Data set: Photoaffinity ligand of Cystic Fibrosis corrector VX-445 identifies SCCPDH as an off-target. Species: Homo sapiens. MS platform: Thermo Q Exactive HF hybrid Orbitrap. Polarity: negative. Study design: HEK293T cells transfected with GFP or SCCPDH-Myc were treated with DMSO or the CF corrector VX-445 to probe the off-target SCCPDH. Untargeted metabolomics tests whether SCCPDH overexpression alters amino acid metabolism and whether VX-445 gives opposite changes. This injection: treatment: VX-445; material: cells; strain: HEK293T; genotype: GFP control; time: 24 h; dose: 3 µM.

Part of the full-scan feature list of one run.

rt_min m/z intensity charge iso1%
17.25 190.928 6.8e4 - -
17.25 116.928 4.1e4 - -
17.26 95.025 3.8e4 - -
17.26 132.867 1.3e5 - -
17.26 91.030 3.5e4 - -
17.27 89.024 1.9e5 - -
17.27 78.959 9.5e4 - -
17.27 106.041 7.0e4 - -
17.28 174.955 2.3e5 - -
17.29 132.867 1.3e5 - -
17.29 107.025 6.4e4 - -
17.29 90.010 6.0e4 - -
17.30 191.019 5.2e4 - -
17.32 89.024 1.9e5 - -
17.32 132.867 1.3e5 - -
17.33 104.025 4.4e4 1 8
17.34 134.046 7.0e4 - -
17.34 90.010 5.9e4 - -
17.34 112.985 2.3e5 - -
17.36 106.041 8.9e4 - -
17.36 174.955 2.2e5 - -
17.36 132.867 1.4e5 - -
17.37 89.024 1.8e5 - -
17.38 164.956 3.5e4 - -
17.39 112.985 2.3e5 - -
17.39 174.955 2.1e5 - -
17.40 90.010 6.3e4 - -
17.40 112.985 2.3e5 - -
17.41 174.955 2.1e5 - -
17.41 116.928 4.2e4 - -
17.42 134.864 7.5e4 - -
17.42 106.041 7.0e4 - -
17.42 190.928 6.2e4 - -
17.43 174.955 2.1e5 - -
17.43 134.046 7.0e4 - -
17.43 104.025 4.5e4 - -
17.44 78.959 9.3e4 - -
17.45 107.025 5.5e4 - -
17.45 235.926 4.3e4 - -
17.46 89.024 1.9e5 - -
17.47 134.046 6.8e4 - -
17.47 191.019 5.8e4 - -
17.50 95.025 4.5e4 - -
17.50 104.025 4.7e4 - -
17.51 104.025 4.3e4 - -
17.51 136.862 3.9e4 - -
17.52 174.955 2.1e5 - -
17.52 134.046 7.7e4 - -
17.52 190.928 6.5e4 - -
17.52 132.867 1.4e5 - -
17.54 132.867 1.4e5 - -
17.55 90.010 6.4e4 - -
17.57 106.041 1.1e5 - -
17.58 78.959 8.8e4 - -
17.58 134.046 6.7e4 - -
17.59 146.965 7.8e4 - -
17.59 104.025 4.5e4 - -
17.59 106.041 6.7e4 - -
17.60 132.867 1.4e5 - -
17.62 89.024 1.9e5 - -
17.62 134.047 6.8e4 - -
17.62 107.025 5.9e4 - -
17.68 174.955 2.1e5 - -
17.68 134.046 6.8e4 - -
17.68 146.965 7.7e4 - -
17.72 90.010 5.7e4 - -
17.72 94.005 2.7e4 - -
17.73 106.040 7.5e4 - -
17.75 78.959 9.1e4 - -
17.75 116.928 4.0e4 - -
17.76 134.046 6.6e4 - -
17.76 132.867 1.3e5 - -
17.78 78.959 8.8e4 - -
17.79 134.046 6.5e4 - -
17.80 107.025 5.7e4 - -
17.82 109.040 4.2e4 - -
17.82 191.019 4.3e4 - -
17.83 104.025 5.1e4 - -
17.83 112.985 2.3e5 - -
17.83 89.024 1.8e5 - -
17.83 106.041 6.9e4 - -
17.83 190.928 6.1e4 - -
17.83 146.965 8.3e4 - -
17.84 96.960 2.6e4 - -
17.85 174.955 2.1e5 - -
17.87 106.040 7.8e4 - -
17.87 190.928 6.3e4 - -
17.87 90.010 6.0e4 1 5
17.87 95.025 3.9e4 - -
17.88 132.867 1.3e5 - -
17.90 89.024 1.7e5 - -
17.90 132.867 1.3e5 - -
17.91 112.985 2.3e5 - -
17.91 104.025 4.8e4 - -
17.91 174.955 2.0e5 - -
17.92 107.025 5.8e4 - -
17.92 129.975 2.5e4 - -
17.93 78.959 8.9e4 - -
17.93 116.928 4.5e4 - -
17.93 91.030 3.6e4 - -
